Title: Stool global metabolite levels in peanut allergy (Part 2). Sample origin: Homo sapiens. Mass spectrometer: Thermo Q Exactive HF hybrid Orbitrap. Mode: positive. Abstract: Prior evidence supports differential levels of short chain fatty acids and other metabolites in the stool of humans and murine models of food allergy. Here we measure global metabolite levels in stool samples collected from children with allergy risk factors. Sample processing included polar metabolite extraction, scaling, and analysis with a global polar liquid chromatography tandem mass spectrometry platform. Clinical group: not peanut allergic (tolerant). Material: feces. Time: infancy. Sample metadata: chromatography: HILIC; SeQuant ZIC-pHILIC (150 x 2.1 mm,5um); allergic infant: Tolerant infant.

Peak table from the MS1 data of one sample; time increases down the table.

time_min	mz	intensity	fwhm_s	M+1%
22.33	234.0776	1.5e5	22	-
22.33	203.9561	1.0e5	24	-
22.55	234.0776	1.5e5	14	5
22.55	96.9580	1.1e5	270	-
22.71	100.0763	2.5e5	227	-
22.73	123.0408	4.7e5	321	5
22.73	120.9728	9.7e4	43	-
22.80	234.0775	1.5e5	23	-
22.82	164.0672	4.0e5	457	-
22.86	202.9219	4.2e5	269	-
22.93	213.0987	1.8e5	203	-
22.98	203.9562	1.1e5	53	-
23.04	143.0400	1.1e5	67	-
23.09	234.0775	1.1e5	6	-
23.27	234.0776	1.4e5	18	-
23.49	234.0774	1.2e5	7	-
23.51	130.0979	1.4e5	29	-
23.75	130.0980	1.3e5	16	-
23.77	234.0777	1.3e5	25	-
23.79	203.9561	1.0e5	37	-
23.82	97.9920	5.1e5	510	-
23.82	180.1599	9.5e4	145	-
23.86	74.0608	1.7e5	13	-
23.97	143.0400	1.4e5	58	-
23.97	234.0778	1.2e5	16	-
24.08	74.0609	1.8e5	43	-
24.26	143.0400	1.5e5	8	-
24.26	234.0775	1.2e5	8	-
24.26	203.9560	9.8e4	11	-
24.55	203.9561	9.5e4	23	-
24.59	163.1236	1.0e5	5	-
24.64	234.0776	1.2e5	25	-
24.77	143.0400	1.6e5	45	-
24.77	119.0401	1.3e5	14	-
24.77	234.0776	1.2e5	29	-
24.79	74.0608	1.8e5	55	-
24.90	119.0401	1.2e5	59	-
24.94	203.9561	9.1e4	29	-
25.08	234.9183	9.6e4	30	-
25.20	234.0775	1.4e5	10	-
25.23	143.0400	1.4e5	60	-
25.38	234.0776	1.4e5	10	-
25.81	236.1841	4.0e5	296	-
25.81	213.0987	1.7e5	56	-
25.84	119.0401	9.6e4	17	-
25.88	74.0608	1.7e5	116	-
26.04	234.0775	2.8e5	26	-
26.04	180.1598	9.5e4	58	8
26.06	128.9799	8.7e4	6	-
26.16	234.0773	3.7e5	34	-
26.16	128.9276	1.9e5	7	-
26.19	162.9295	1.4e5	15	-
26.26	128.9268	2.7e5	13	-
26.28	212.9360	6.9e5	17	-
26.28	380.9002	5.4e5	17	4
26.28	208.9387	4.2e5	10	-
26.28	147.9984	3.1e5	19	-
26.28	526.8852	2.6e5	22	7
26.28	340.8807	1.9e5	22	4
26.28	180.1598	9.6e4	43	-
26.30	526.8816	3.0e5	21	6
26.30	340.8830	2.4e5	14	3
26.30	252.9291	1.6e5	19	-
26.30	548.8630	1.3e5	14	-
26.30	402.8805	1.2e5	16	-
26.30	402.8842	1.1e5	17	-
26.30	610.8638	1.0e5	18	-
26.30	464.8807	1.0e5	21	-
26.32	442.8990	1.8e5	17	-
26.32	252.9273	1.3e5	18	-
26.32	610.8692	8.7e4	26	-
26.34	128.9806	2.7e5	6	-
26.36	318.8994	6.3e5	19	1
26.36	104.0088	1.1e5	19	-
26.38	208.9389	3.3e5	9	-
26.38	234.0776	2.6e5	15	9
26.38	202.9220	1.6e5	21	-
26.40	236.1838	2.6e5	20	-
26.40	162.9295	1.3e5	25	-
26.42	128.9278	2.0e5	12	-
26.42	203.9560	9.2e4	36	-
26.48	128.9805	1.6e5	9	-
26.50	116.0823	1.6e5	42	-
26.74	188.1761	1.8e5	31	-
26.76	146.9807	1.9e5	57	-
26.98	188.1762	1.1e5	29	-
27.00	236.1840	3.8e5	79	-
27.00	123.0408	3.7e5	50	4
27.00	164.0672	2.8e5	50	-
27.00	202.9220	1.9e5	29	-
27.00	234.9181	1.8e5	12	-
27.00	213.0988	1.8e5	69	-
27.00	234.0776	1.2e5	8	7
27.02	143.0400	1.9e5	56	-
27.02	180.0449	1.6e5	60	5
27.09	234.9188	1.0e5	14	-
27.11	234.0772	1.1e5	18	-
27.20	119.0401	1.7e5	53	-
27.33	84.9120	3.7e5	24	-
27.35	184.9204	2.9e5	12	-
27.35	86.9093	1.3e5	19	-
27.42	200.8943	1.8e5	14	-
27.56	182.0241	9.0e4	73	-
27.67	94.9469	9.4e4	11	-
27.71	180.1598	9.8e4	32	-
27.74	216.8681	3.8e5	19	-
27.74	338.8308	2.6e5	16	5
27.74	232.8421	2.5e5	13	-
27.74	140.9179	1.4e5	22	-
27.74	238.8749	1.4e5	16	-
27.74	194.8775	1.2e5	16	7
27.76	122.9460	1.9e5	27	-
27.76	238.8764	1.2e5	18	-
27.78	276.8314	3.0e5	16	-
27.78	338.8329	2.9e5	18	4
27.78	153.9582	1.5e5	31	-
27.78	376.7859	1.2e5	16	-
27.78	322.8593	1.0e5	18	-
27.80	80.9545	8.9e4	36	-
27.82	232.8426	1.7e5	9	-
27.88	213.0988	9.7e4	14	-
27.98	143.0401	1.0e5	16	-
28.05	74.0721	2.9e5	43	-
28.05	146.9808	1.1e5	11	-
28.09	153.9583	9.9e4	16	-
28.20	200.8943	1.4e5	13	-
28.22	146.9807	1.4e5	25	-
28.36	74.0608	1.4e5	53	-
28.38	184.9204	1.9e5	23	-
28.47	234.0775	9.7e4	26	9
28.49	236.1840	4.1e5	76	-
28.53	180.0448	1.6e5	36	-
28.56	234.0772	1.1e5	28	8
28.84	214.0909	9.9e4	36	-
28.95	144.9279	1.3e5	26	-
29.06	234.0776	1.1e5	30	7
29.33	234.0776	1.4e5	15	-
29.41	234.0776	1.3e5	6	7
29.41	146.9807	1.1e5	6	-
29.48	133.0976	1.7e5	56	-
29.48	234.0775	1.4e5	8	-
29.64	73.0849	1.2e5	107	-
29.64	234.0774	1.2e5	14	-
29.64	146.9808	1.1e5	22	-
